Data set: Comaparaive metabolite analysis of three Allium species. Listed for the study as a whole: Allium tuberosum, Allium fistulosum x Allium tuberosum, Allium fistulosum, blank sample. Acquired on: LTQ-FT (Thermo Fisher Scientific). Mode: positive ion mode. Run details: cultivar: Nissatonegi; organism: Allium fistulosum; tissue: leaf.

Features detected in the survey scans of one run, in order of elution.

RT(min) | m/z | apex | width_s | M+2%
48.30 | 376.032 | 4.8e4 | 18 | -
48.30 | 810.841 | 1.3e4 | 33 | -
48.33 | 389.112 | 2.7e4 | 54 | -
48.33 | 464.125 | 2.6e4 | 25 | -
48.33 | 811.384 | 1.6e4 | 53 | -
48.33 | 642.198 | 1.3e4 | 40 | -
48.33 | 611.181 | 1.2e4 | 40 | -
48.36 | 644.208 | 1.7e4 | 18 | -
48.36 | 852.251 | 1.5e4 | 30 | -
48.36 | 553.598 | 1.3e4 | 12 | -
48.36 | 613.156 | 1.1e4 | 25 | -
48.39 | 540.940 | 1.9e4 | 18 | -
48.39 | 1140.587 | 1.6e4 | 9 | -
48.39 | 540.146 | 1.5e4 | 16 | -
48.45 | 810.437 | 3.8e4 | 243 | -
48.45 | 610.296 | 3.5e4 | 102 | -
48.45 | 625.277 | 2.1e4 | 14 | -
48.45 | 538.141 | 1.9e4 | 42 | -
48.45 | 198.185 | 1.4e4 | 28 | -
48.45 | 378.024 | 1.3e4 | 59 | -
48.45 | 547.084 | 1.1e4 | 23 | -
48.48 | 811.406 | 4.2e4 | 23 | -
48.48 | 600.411 | 1.3e4 | 25 | -
48.48 | 811.369 | 1.1e4 | 25 | -
48.51 | 1123.720 | 3.0e4 | 96 | -
48.51 | 599.401 | 1.2e4 | 53 | -
48.51 | 776.218 | 1.1e4 | 27 | -
48.51 | 642.224 | 1.1e4 | 36 | -
48.54 | 378.029 | 4.2e4 | 23 | -
48.54 | 541.283 | 3.2e4 | 54 | -
48.54 | 553.360 | 2.8e4 | 33 | -
48.54 | 1123.753 | 1.6e4 | 14 | -
48.54 | 519.195 | 1.2e4 | 12 | -
48.57 | 811.923 | 5.9e4 | 244 | -
48.57 | 651.412 | 4.4e4 | 22 | -
48.57 | 309.998 | 4.2e4 | 130 | -
48.60 | 463.125 | 7.8e4 | 9 | -
48.60 | 537.142 | 5.2e4 | 111 | -
48.60 | 686.450 | 3.5e4 | 27 | -
48.60 | 865.271 | 1.8e4 | 42 | -
48.60 | 964.256 | 1.7e4 | 19 | -
48.60 | 630.182 | 1.1e4 | 11 | -
48.63 | 772.479 | 2.5e4 | 12 | -
48.63 | 945.204 | 1.4e4 | 11 | -
48.66 | 371.102 | 3.0e4 | 11 | -
48.66 | 236.186 | 1.2e4 | 25 | -
48.69 | 1066.909 | 3.5e4 | 25 | -
48.69 | 464.124 | 2.3e4 | 13 | -
48.72 | 538.150 | 8.6e4 | 475 | -
48.72 | 378.028 | 3.7e4 | 13 | -
48.72 | 611.159 | 2.8e4 | 45 | -
48.72 | 311.995 | 1.6e4 | 59 | -
48.72 | 568.184 | 1.5e4 | 18 | -
48.72 | 810.955 | 1.3e4 | 49 | -
48.72 | 779.234 | 1.3e4 | 9 | -
48.72 | 1123.587 | 1.1e4 | 15 | -
48.75 | 810.380 | 2.8e4 | 68 | -
48.75 | 269.815 | 1.6e4 | 18 | -
48.75 | 629.184 | 1.2e4 | 31 | -
48.78 | 1066.242 | 2.9e4 | 22 | -
48.78 | 687.186 | 2.0e4 | 47 | -
48.78 | 520.145 | 1.5e4 | 22 | -
48.78 | 625.277 | 1.2e4 | 13 | -
48.78 | 946.206 | 1.1e4 | 11 | -
48.81 | 464.125 | 2.3e4 | 29 | -
48.81 | 628.208 | 1.5e4 | 26 | -
48.81 | 612.178 | 1.2e4 | 9 | -
48.84 | 1067.243 | 2.8e4 | 25 | -
48.84 | 611.276 | 1.6e4 | 11 | -
48.87 | 583.416 | 1.5e4 | 15 | -
48.87 | 964.257 | 1.4e4 | 25 | -
48.87 | 892.235 | 1.2e4 | 33 | -
48.90 | 466.128 | 3.1e4 | 17 | -
48.90 | 1254.541 | 2.2e4 | 87 | -
48.90 | 818.416 | 1.6e4 | 38 | -
48.90 | 445.121 | 1.5e4 | 27 | -
48.90 | 481.158 | 1.5e4 | 22 | -
48.90 | 955.622 | 1.4e4 | 27 | -
48.90 | 554.195 | 1.2e4 | 75 | -
48.93 | 608.394 | 2.9e4 | 15 | -
48.93 | 519.148 | 1.5e4 | 18 | -
48.93 | 372.101 | 1.0e4 | 13 | -
48.96 | 650.441 | 4.7e4 | 16 | -
48.96 | 865.271 | 1.7e4 | 25 | -
48.96 | 538.142 | 1.7e4 | 159 | -
48.96 | 611.181 | 1.1e4 | 22 | -
48.99 | 463.125 | 8.1e4 | 24 | -
48.99 | 378.029 | 4.8e4 | 18 | -
48.99 | 641.574 | 2.7e4 | 55 | -
48.99 | 812.422 | 2.0e4 | 36 | -
48.99 | 557.172 | 1.9e4 | 22 | -
48.99 | 593.149 | 1.4e4 | 46 | -
48.99 | 568.183 | 1.3e4 | 25 | -
49.02 | 466.128 | 3.3e4 | 41 | -
49.02 | 570.829 | 1.6e4 | 11 | -
49.02 | 816.217 | 1.4e4 | 66 | -
49.02 | 271.188 | 1.0e4 | 9 | -
49.05 | 540.146 | 2.2e4 | 22 | -
49.05 | 702.230 | 1.3e4 | 77 | -
49.05 | 723.146 | 1.1e4 | 23 | -
49.08 | 644.208 | 1.9e4 | 105 | -
49.08 | 609.312 | 1.6e4 | 13 | -
49.11 | 463.137 | 5.8e4 | 102 | 36
49.11 | 345.283 | 1.5e4 | 20 | -
49.11 | 371.156 | 1.1e4 | 27 | -
49.11 | 593.213 | 1.1e4 | 23 | -
49.14 | 810.452 | 1.8e4 | 66 | -
49.14 | 810.841 | 1.4e4 | 56 | -
49.18 | 810.373 | 3.3e4 | 23 | -
49.18 | 1253.537 | 3.1e4 | 29 | -
49.18 | 811.387 | 1.4e4 | 22 | -
49.18 | 1142.664 | 1.4e4 | 13 | -
49.20 | 539.148 | 5.7e4 | 491 | -
49.20 | 371.102 | 4.0e4 | 52 | -
49.20 | 607.267 | 2.4e4 | 40 | -
49.20 | 1139.695 | 1.4e4 | 57 | -
49.20 | 670.174 | 1.4e4 | 40 | -
49.20 | 889.215 | 1.2e4 | 40 | -
49.24 | 376.032 | 4.9e4 | 40 | -
49.24 | 378.029 | 4.3e4 | 46 | -
49.24 | 702.473 | 3.1e4 | 18 | -
49.24 | 553.263 | 2.4e4 | 24 | -
49.24 | 266.233 | 2.1e4 | 30 | -
49.24 | 701.399 | 1.9e4 | 44 | -
49.24 | 569.192 | 1.9e4 | 129 | -
49.24 | 465.121 | 1.7e4 | 76 | -
49.24 | 649.125 | 1.4e4 | 16 | -
49.27 | 610.296 | 4.2e4 | 41 | -
49.27 | 540.605 | 2.5e4 | 12 | -
49.27 | 519.132 | 2.5e4 | 86 | -
49.27 | 797.166 | 1.7e4 | 37 | -
49.27 | 704.197 | 1.3e4 | 40 | -
49.27 | 610.244 | 1.2e4 | 79 | -
49.27 | 716.217 | 1.1e4 | 30 | -
49.29 | 660.425 | 3.3e4 | 16 | -
49.29 | 965.254 | 1.4e4 | 25 | -
49.32 | 537.159 | 2.6e4 | 22 | -
49.32 | 464.125 | 2.4e4 | 20 | -
49.32 | 812.421 | 1.5e4 | 36 | -
49.32 | 642.200 | 1.1e4 | 60 | -
49.36 | 382.030 | 2.9e4 | 51 | -
49.36 | 667.166 | 1.8e4 | 79 | -
49.36 | 555.167 | 1.4e4 | 35 | -
49.36 | 629.179 | 1.4e4 | 11 | -
49.36 | 810.340 | 1.3e4 | 128 | -
49.36 | 702.243 | 1.1e4 | 20 | -
49.38 | 810.875 | 2.7e4 | 70 | -
49.38 | 380.038 | 2.0e4 | 11 | -
49.38 | 463.111 | 1.8e4 | 59 | -
49.41 | 520.143 | 3.3e4 | 11 | -
49.41 | 327.272 | 1.6e4 | 25 | -
49.41 | 630.203 | 1.6e4 | 81 | -
49.47 | 463.125 | 7.5e4 | 17 | -
49.47 | 704.225 | 1.3e4 | 87 | -
49.50 | 500.983 | 1.8e4 | 7 | -
49.50 | 611.181 | 1.5e4 | 26 | -
49.53 | 618.425 | 4.4e4 | 22 | -
49.53 | 537.166 | 1.5e4 | 14 | -
49.53 | 557.173 | 1.4e4 | 14 | -
49.53 | 617.411 | 1.4e4 | 25 | -
49.53 | 568.184 | 1.3e4 | 7 | -
49.56 | 376.043 | 6.2e4 | 12 | -
49.56 | 628.185 | 3.8e4 | 139 | -
49.56 | 311.995 | 1.8e4 | 17 | -
49.56 | 627.379 | 1.7e4 | 8 | -
49.56 | 603.421 | 1.4e4 | 20 | -
49.56 | 464.142 | 1.2e4 | 23 | -
49.56 | 611.278 | 1.1e4 | 19 | -
49.59 | 1124.725 | 2.6e4 | 41 | -
49.59 | 663.455 | 1.5e4 | 54 | -
49.59 | 703.201 | 1.3e4 | 48 | -
49.59 | 817.214 | 1.1e4 | 20 | -
49.61 | 617.422 | 7.9e4 | 30 | -
49.61 | 235.178 | 6.0e4 | 55 | -
49.61 | 600.413 | 4.8e4 | 36 | -
49.61 | 599.401 | 4.0e4 | 30 | -
49.61 | 669.175 | 3.3e4 | 300 | -
49.61 | 1225.702 | 2.1e4 | 27 | -
49.64 | 1209.707 | 1.7e4 | 27 | -
49.67 | 1110.630 | 4.5e4 | 29 | -
49.67 | 1112.134 | 2.3e4 | 16 | -
49.67 | 609.313 | 1.7e4 | 23 | -
49.69 | 464.125 | 2.7e4 | 22 | -
49.69 | 556.164 | 1.5e4 | 22 | -
49.72 | 583.417 | 6.1e4 | 11 | -
49.72 | 584.420 | 4.0e4 | 11 | -
49.72 | 601.448 | 1.8e4 | 23 | -
49.72 | 1226.706 | 1.6e4 | 23 | -
49.72 | 853.249 | 1.5e4 | 22 | -
49.75 | 537.143 | 5.5e4 | 178 | -
49.75 | 554.169 | 3.7e4 | 49 | -
49.75 | 382.030 | 3.1e4 | 21 | -
49.75 | 625.277 | 1.5e4 | 11 | -
49.75 | 378.048 | 1.1e4 | 15 | -
49.75 | 612.209 | 1.1e4 | 12 | -
49.78 | 376.032 | 7.3e4 | 27 | -
49.78 | 345.282 | 1.5e4 | 22 | -
49.78 | 237.187 | 1.1e4 | 24 | -
49.78 | 372.101 | 1.1e4 | 27 | -
49.80 | 702.230 | 1.8e4 | 29 | -
